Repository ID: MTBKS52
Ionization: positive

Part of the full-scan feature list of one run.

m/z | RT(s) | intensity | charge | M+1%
102.092 | 240 | 2.1e1 | - | -
100.511 | 240 | 1.2e1 | - | -
114.973 | 240 | 1.0e1 | - | -
115.963 | 240 | 1.0e1 | - | -
184.984 | 240 | 6.1e0 | - | -
209.160 | 241 | 2.2e1 | - | -
112.015 | 241 | 1.3e1 | - | -
186.958 | 242 | 2.3e1 | - | -
110.019 | 242 | 1.0e1 | - | -
130.007 | 243 | 8.3e0 | - | -
619.061 | 243 | 3.2e1 | - | -
665.077 | 243 | 2.8e1 | - | -
1068.111 | 245 | 3.9e1 | - | -
732.067 | 245 | 3.1e1 | - | -
581.156 | 245 | 2.5e1 | - | -
481.991 | 245 | 2.1e1 | - | -
435.011 | 245 | 1.3e1 | - | -
436.011 | 245 | 4.2e1 | - | -
293.067 | 246 | 2.6e1 | - | -
612.169 | 246 | 3.2e1 | - | -
128.956 | 246 | 2.6e1 | - | -
151.040 | 247 | 4.0e1 | - | -
102.092 | 247 | 2.1e1 | - | -
114.973 | 247 | 1.0e1 | - | -
139.987 | 247 | 6.1e0 | - | -
155.000 | 248 | 2.2e1 | - | -
100.010 | 248 | 5.1e0 | - | -
186.965 | 249 | 1.7e1 | - | -
1151.272 | 249 | 1.3e1 | - | -
331.560 | 249 | 1.2e1 | - | -
130.011 | 249 | 1.0e1 | - | -
330.560 | 250 | 2.9e1 | - | -
310.043 | 250 | 1.9e1 | - | -
102.098 | 250 | 1.8e1 | - | -
302.058 | 250 | 9.2e0 | - | -
664.076 | 250 | 4.6e1 | - | -
110.024 | 251 | 1.4e1 | - | -
159.105 | 252 | 1.9e1 | - | -
112.019 | 252 | 1.3e1 | - | -
201.015 | 252 | 1.1e1 | - | -
